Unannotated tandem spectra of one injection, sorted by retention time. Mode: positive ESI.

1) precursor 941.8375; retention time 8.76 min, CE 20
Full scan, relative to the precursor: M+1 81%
   Product m/z      rel_int %
=============================
       109.101              9
       123.121             13
       153.056              8
       173.134             11
       193.088             17
       221.113              9
       237.156             48
       294.205             15
       307.225              8
       319.228              9
       319.246              9
       322.250             35
       333.255             10
       388.089              8
       405.311             19
       417.329             16
       417.774              8
       517.537              9
       535.543              9
       558.481             15
       611.542             16
       629.246             10
       629.537             10
       639.564             29
       640.570             14
       647.553             13
       657.540             14
       657.583             61
       658.568             19
       659.584             12
       669.355             14
       675.591            100
       676.606             41
       677.628             11
       703.599             11
       704.618             14

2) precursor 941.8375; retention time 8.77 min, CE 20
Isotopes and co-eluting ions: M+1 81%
   Product m/z      rel_int %
=============================
       139.015              6
       149.132              5
       153.053              6
       195.110             10
       249.159             13
       318.242              7
       359.251              6
       387.305              5
       388.302              9
       462.414              9
       473.406              9
       551.655              6
       555.486              6
       557.484              5
       575.488              5
       611.509            100
       611.576              5
       629.551             15
       639.543              5
       639.568              5
       640.571             10
       649.550              5
       657.581             25
       657.616             10
       658.587             13
       659.555              5
       667.584              8
       675.586             91
       676.584             18
       685.612              6
       686.611              5
       703.623             20
       704.582              6
       923.785             18
       924.874              6
       941.841             69

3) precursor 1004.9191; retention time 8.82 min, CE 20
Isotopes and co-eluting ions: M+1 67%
   Product m/z      rel_int %
=============================
       121.097              3
       245.227              3
       263.240              7
       275.264              3
       337.269              2
       369.319             12
       369.339             46
       370.324              4
       370.347              6
       397.360             11
       397.375              5
       398.368              3
       583.539             10
       601.558             12
       602.551              6
       602.579              2
       647.547             10
       647.575              5
       648.577              6
       657.590              2
       675.592             37
       676.587             26
       676.617             15
       677.603              3
       969.761              2
       969.881            100
       970.814              4
       970.887             72
       971.891             29
       972.922              2

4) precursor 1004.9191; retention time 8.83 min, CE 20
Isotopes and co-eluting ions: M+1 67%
   Product m/z      rel_int %
=============================
       109.106              4
       321.317              3
       337.265              3
       369.336             57
       370.340              9
       397.362              5
       397.379              5
       398.379              3
       583.540              6
       601.559             10
       602.562              2
       631.556              2
       647.563             11
       675.587             45
       676.587             22
       969.877            100
       970.885             72
       971.893             20

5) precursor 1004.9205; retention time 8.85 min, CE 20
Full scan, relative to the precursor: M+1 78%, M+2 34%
   Product m/z      rel_int %
=============================
       121.096              2
       130.123              2
       137.134              4
       179.178              6
       215.184              4
       263.250              3
       353.325              5
       369.338             57
       370.341             12
       371.344              6
       397.364              9
       555.470              3
       573.521              3
       583.542              7
       584.554              3
       601.543             14
       602.574              2
       631.549              3
       632.570              3
       647.543              5
       647.571              3
       647.610              2
       649.597              2
       659.600              2
       675.586             41
       675.615             10
       676.590             24
       677.595              7
       689.640              2
       969.882            100
       970.888             60
       971.884             20

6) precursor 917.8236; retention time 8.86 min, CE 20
   Product m/z      rel_int %
=============================
       113.972             26
       123.119             29
       168.058             35
       189.164             56
       264.269             34
       423.367             28
       577.505             26
       585.432             37
       601.523             51
       602.503             60
       602.535             57
       603.520             26
       615.529             66
       616.533             44
       617.528            100
       618.550             75
       821.335             26
       828.640             26
       880.623             28
       898.741             35
       899.768             26
       900.647             51
       909.830             51
       917.821             56

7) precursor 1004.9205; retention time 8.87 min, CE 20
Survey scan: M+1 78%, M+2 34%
   Product m/z      rel_int %
=============================
       121.102              4
       130.115              2
       130.122              4
       130.129              4
       137.132              3
       148.133              3
       161.134              3
       215.180              3
       263.213              3
       264.248              3
       313.309              3
       369.338             70
       370.327              3
       370.344              8
       397.369              8
       398.371              3
       583.532              5
       583.560              2
       601.508              3
       601.560              9
       602.562             11
       647.550              4
       647.583              2
       648.582              3
       675.580             36
       675.606             16
       676.562              5
       676.591             22
       677.605              4
       689.670             11
       952.936              9
       969.859             65
       969.902             55
       970.889            100
       971.884             24
       971.923              8

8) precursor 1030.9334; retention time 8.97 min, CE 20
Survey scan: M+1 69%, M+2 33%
   Product m/z      rel_int %
=============================
       121.105              2
       135.118              2
       149.125              2
       161.128              8
       243.271              2
       261.224             10
       369.337              3
       397.335              5
       397.364             69
       398.359              6
       398.377             11
       563.509              2
       581.538              3
       599.498              7
       599.540             12
       600.541              4
       657.586              3
       673.576             61
       674.564              7
       674.590             21
       675.567              8
       675.597              2
       717.666              2
       735.684              2
       978.881              3
       995.894            100
       996.899             56
       996.934             19
       997.885             33
       997.934              8
      1014.902              3

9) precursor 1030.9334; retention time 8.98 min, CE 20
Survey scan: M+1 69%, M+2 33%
   Product m/z      rel_int %
=============================
       121.105              3
       130.126              5
       199.142              2
       243.211              2
       244.203              5
       259.202              4
       261.211              8
       261.225              7
       395.353              3
       397.365             74
       398.367             15
       398.388              7
       399.358              8
       563.503              2
       581.524             12
       582.525              3
       599.532              8
       599.557              5
       600.554              7
       655.563              2
       673.570             44
       674.575             29
       675.601              5
       718.676              2
       719.668              6
       995.567              3
       995.896            100
       996.904             63
       997.867              7
       997.918             20
      1013.896              5

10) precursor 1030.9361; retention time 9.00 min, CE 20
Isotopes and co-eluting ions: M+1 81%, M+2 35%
   Product m/z      rel_int %
=============================
       121.104              5
       130.123              5
       137.130              5
       157.154             11
       171.116              2
       222.875              3
       238.148              6
       261.219              9
       363.387              5
       369.332              3
       370.342              3
       390.698              4
       395.363              3
       397.369             80
       398.353              8
       398.372             20
       399.383              2
       564.511              2
       581.525             12
       582.518              3
       599.491              3
       599.534              7
       599.560              6
       657.581              7
       673.576             75
       674.575             56
       675.561              6
       675.607              3
       995.901            100
       996.384              3
       996.865             18
       996.902             71
       997.867              8
       997.906             21
      1014.875              5
      1030.942              4

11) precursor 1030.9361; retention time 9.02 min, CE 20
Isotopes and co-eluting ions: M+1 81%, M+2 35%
   Product m/z      rel_int %
=============================
       109.101              4
       146.118              3
       213.178              4
       261.225              5
       262.220              2
       277.214              2
       369.320              3
       369.339              7
       395.353              4
       396.346              3
       397.365             56
       398.356              6
       398.375             17
       399.377              2
       567.475              5
       571.561              2
       575.509              4
       581.513              4
       582.543              3
       599.547             18
       655.599              3
       657.575              2
       665.561              5
       673.577             49
       674.572             18
       674.620              3
       675.571              3
       701.603              6
       702.604              7
       717.677              3
       826.195              2
       995.898            100
       996.899             69
       997.108              3
       997.898             16
      1030.943              3

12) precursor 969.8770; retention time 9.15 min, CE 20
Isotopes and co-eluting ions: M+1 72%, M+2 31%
   Product m/z      rel_int %
=============================
       109.098             11
       223.137              4
       249.154              4
       265.186             11
       291.198              6
       375.296              6
       419.367              6
       433.365              4
       530.407              7
       543.489              6
       587.511              4
       629.522              5
       629.551             10
       639.557             30
       639.588             14
       640.537             10
       640.575             16
       657.576             41
       657.608             20
       658.584             32
       659.593              7
       667.579             55
       667.614              8
       668.602             30
       675.496              6
       675.553             24
       675.590             89
       676.585             21
       676.618              7
       685.610             19
       686.606             15
       703.621             45
       704.600              7
       705.621             12
       951.853              6
       969.891            100

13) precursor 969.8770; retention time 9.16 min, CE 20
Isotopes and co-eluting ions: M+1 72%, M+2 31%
   Product m/z      rel_int %
=============================
       125.133              5
       141.053             12
       153.054             11
       175.155              9
       291.301              7
       307.236             11
       308.229             11
       333.238             61
       336.264             12
       389.296              7
       403.334              6
       426.380              6
       471.213              6
       580.575              6
       600.485              7
       621.601              8
       639.549             13
       640.566             11
       641.579             15
       649.589              8
       657.565             40
       657.593             94
       658.582             11
       659.602              7
       667.593             10
       675.581            100
       676.560             18
       676.586             24
       677.596             19
       685.615             23
       685.650              8
       686.615             16
       703.597             48
       703.630             71
       704.624             31
       952.901             29

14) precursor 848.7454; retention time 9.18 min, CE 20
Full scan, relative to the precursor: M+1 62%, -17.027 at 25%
   Product m/z      rel_int %
=============================
       151.077             55
       152.077              6
       165.089             10
       165.100              4
       177.087              6
       191.104              5
       191.111             16
       205.117             21
       205.132              8
       219.139              5
       283.131              6
       284.096              5
       285.109              5
       287.123              9
       287.139              5
       301.145             20
       302.143              3
       387.315              3
       415.355             99
       416.345             15
       416.366             26
       430.333              5
       548.414              4
       551.496              9
       565.420             38
       565.445              9
       566.435             20
       578.524              4
       666.054              5
       797.698              4
       831.720            100
       832.702             28
       832.738             29
       833.712             14
       833.750              9
       834.838              5

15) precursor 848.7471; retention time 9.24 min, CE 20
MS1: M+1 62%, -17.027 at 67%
   Product m/z      rel_int %
=============================
       123.114              3
       151.071             31
       151.083             23
       177.080              4
       177.091              5
       179.101              3
       187.112              7
       191.109             13
       205.123             19
       205.136              5
       206.109              3
       206.124              7
       233.152              3
       264.998              3
       269.112              8
       283.115              8
       287.125             10
       287.136              3
       301.143             11
       302.153              3
       342.173              4
       415.359             93
       416.326              3
       416.365             34
       417.366              3
       552.413             10
       553.410              6
       565.423             55
       566.402             10
       566.433             12
       566.469              3
       577.510              4
       831.722            100
       832.707             23
       832.741             33
       833.720             24

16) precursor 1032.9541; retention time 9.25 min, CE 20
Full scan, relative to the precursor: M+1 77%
   Product m/z      rel_int %
=============================
       263.230              3
       305.326              2
       321.313              5
       369.339              2
       397.367             67
       398.364              8
       398.382              8
       399.368              2
       583.545              9
       601.533              3
       601.559              9
       602.552              5
       659.591              4
       660.603              2
       675.589             70
       676.599             29
       676.777              4
       677.620              4
       735.706              5
       997.906            100
       998.909             81
       999.893             13
       999.939             18

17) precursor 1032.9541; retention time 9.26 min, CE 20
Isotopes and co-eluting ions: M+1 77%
   Product m/z      rel_int %
=============================
       369.337              2
       395.350              3
       397.370             51
       398.355              3
       398.376             11
       583.501              2
       583.549              5
       584.543              3
       601.550             10
       601.575              3
       602.554              4
       659.593              3
       675.587             53
       676.597             24
       677.580              3
       717.678              2
       997.906            100
       998.922             70
       999.930             23
      1032.962              3

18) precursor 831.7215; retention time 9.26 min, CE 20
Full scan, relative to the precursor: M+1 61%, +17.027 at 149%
   Product m/z      rel_int %
=============================
       125.140              2
       135.086              2
       151.063              8
       151.076             56
       152.078              5
       153.080              2
       159.081              3
       165.088              8
       177.090             18
       187.109              3
       191.107             25
       192.100              8
       205.123             28
       219.137              4
       219.150              3
       233.161              4
       265.936              3
       299.127              6
       299.146              2
       300.141              4
       415.304             12
       415.325             12
       415.359            100
       416.359             27
       416.373             10
       417.362              5
       431.361             21
       432.356              6
       433.369              2
       546.399              3
       549.374              2
       554.429              3
       563.407              3
       565.417              9
       829.710              3
       831.715             52

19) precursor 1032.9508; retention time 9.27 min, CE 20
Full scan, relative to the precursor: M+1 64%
   Product m/z      rel_int %
=============================
       121.096              2
       137.136              3
       263.236              3
       279.219              2
       369.333              5
       397.346             13
       397.365             60
       398.372             27
       583.538              8
       601.556             13
       602.573              5
       657.568              2
       659.605              3
       675.539              8
       675.594             63
       676.588             30
       676.626              5
       677.604             10
       703.617              5
       717.681              3
       997.915            100
       998.916             96
       999.929             25

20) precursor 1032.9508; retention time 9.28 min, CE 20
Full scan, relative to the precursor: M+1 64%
   Product m/z      rel_int %
=============================
       123.117              4
       133.107              3
       135.119              2
       189.168              3
       246.233              2
       263.237              3
       321.316              3
       337.270              4
       368.348              5
       369.329             12
       397.367             72
       397.440              7
       398.364             12
       398.384              6
       471.423              2
       583.551              6
       584.549              5
       601.543              9
       601.587              2
       602.532              3
       602.567              3
       603.572              2
       657.518              2
       659.617              2
       675.587             75
       676.591             28
       677.543              3
       677.591              5
       677.627              5
       703.630              3
       997.778              3
       997.917            100
       998.917             86
       999.928             23
      1000.894              6
      1016.204              7

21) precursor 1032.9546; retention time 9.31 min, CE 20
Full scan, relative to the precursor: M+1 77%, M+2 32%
   Product m/z      rel_int %
=============================
       107.089              2
       111.120              6
       123.117              4
       128.077              2
       263.250              4
       303.329              3
       319.266              3
       321.308              6
       369.334              4
       397.365             50
       398.371              9
       583.544              3
       584.541              5
       601.552             22
       657.555              2
       675.513              2
       675.583             40
       675.622              6
       676.589             23
       676.615              9
       677.586              5
       703.625              6
       704.631              3
       997.908            100
       998.922             75
       999.938             18

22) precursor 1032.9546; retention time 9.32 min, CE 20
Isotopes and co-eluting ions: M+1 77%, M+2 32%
   Product m/z      rel_int %
=============================
       130.125              3
       147.124              4
       149.128              2
       165.167              2
       177.131              2
       243.199              2
       311.310              3
       321.310              5
       369.328              2
       397.325              4
       397.365             52
       398.362              3
       398.378              6
       483.989              3
       575.498              4
       583.554              6
       601.563              6
       602.555             11
       629.570              2
       659.596              7
       675.579             31
       675.611              9
       676.592             21
       677.594              3
       703.630              3
       997.912            100
       998.099              3
       998.919             62
       999.916             23
      1000.956              3

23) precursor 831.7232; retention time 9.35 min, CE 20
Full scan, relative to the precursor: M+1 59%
   Product m/z      rel_int %
=============================
       135.074              4
       151.076            100
       152.080             11
       165.088              4
       175.116              5
       176.120              3
       177.092             19
       189.115              8
       189.127              6
       191.102             14
       191.110             28
       201.131              6
       205.086              3
       205.121             12
       206.122              3
       206.133              3
       207.097              4
       219.138             10
       233.145              7
       287.219              3
       299.135              5
       300.116              9
       300.137              6
       305.238              4
       345.276              3
       400.373              7
       401.378              5
       415.357             84
       416.362             39
       417.338              3
       417.369              9
       431.355             17
       565.434              4
       660.461              4
       829.686              6
       831.724             39

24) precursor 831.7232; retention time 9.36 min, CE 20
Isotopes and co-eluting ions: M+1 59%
   Product m/z      rel_int %
=============================
       123.118              4
       149.095              4
       151.077            100
       152.077              8
       152.089              4
       165.094              5
       166.085              5
       167.069              6
       175.107              7
       177.088             32
       178.094              4
       179.073              6
       187.116             23
       191.108             59
       192.113              5
       205.122             11
       219.147              4
       281.111              6
       289.120              7
       296.082              3
       299.125             15
       300.125              5
       301.142              7
       306.221              3
       387.327              3
       400.362             11
       415.341             29
       415.362             80
       416.356             12
       417.360              6
       431.333             18
       431.357              5
       436.165              6
       564.422              5
       829.682              5
       831.729             66

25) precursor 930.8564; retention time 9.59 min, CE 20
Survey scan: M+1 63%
   Product m/z      rel_int %
=============================
       109.100              9
       123.121              6
       135.122              7
       138.134              7
       223.197              6
       261.224             17
       262.223              7
       317.258              6
       318.257              5
       541.264             13
       573.474             37
       573.514             10
       574.504             29
       601.516             12
       602.528             16
       603.540              5
       629.530             10
       629.563              8
       630.538             16
       630.565             15
       631.538             22
       631.577              6
       633.565             17
       634.599             12
       635.591             55
       635.621             22
       636.603             47
       637.610             11
       657.577            100
       657.607             21
       658.574             17
       658.606             10
       913.811             12
       914.844             10
       915.852              5
       930.860            100

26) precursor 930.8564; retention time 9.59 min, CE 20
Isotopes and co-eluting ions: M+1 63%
   Product m/z      rel_int %
=============================
       107.085              5
       123.116              5
       135.079              6
       137.131              5
       154.166              5
       171.063             16
       239.238              8
       240.244              7
       261.209              5
       261.240              7
       262.226             17
       317.234             11
       340.364             10
       341.304              7
       545.488              6
       573.485             52
       574.455              6
       574.484             12
       574.513             11
       575.504              5
       601.513             34
       602.522             10
       603.549              5
       629.556             25
       630.560             18
       631.561             21
       632.577             28
       633.556              5
       633.596              7
       635.594             76
       636.595             42
       637.595             10
       657.571            100
       658.588             45
       913.837              5
       915.833              9

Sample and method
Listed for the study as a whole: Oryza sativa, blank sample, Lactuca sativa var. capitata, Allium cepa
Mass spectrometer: Waters Xevo G2 Q-Tof
This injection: tissue: spike inflorescence; organism: Zingiber mioga
Title: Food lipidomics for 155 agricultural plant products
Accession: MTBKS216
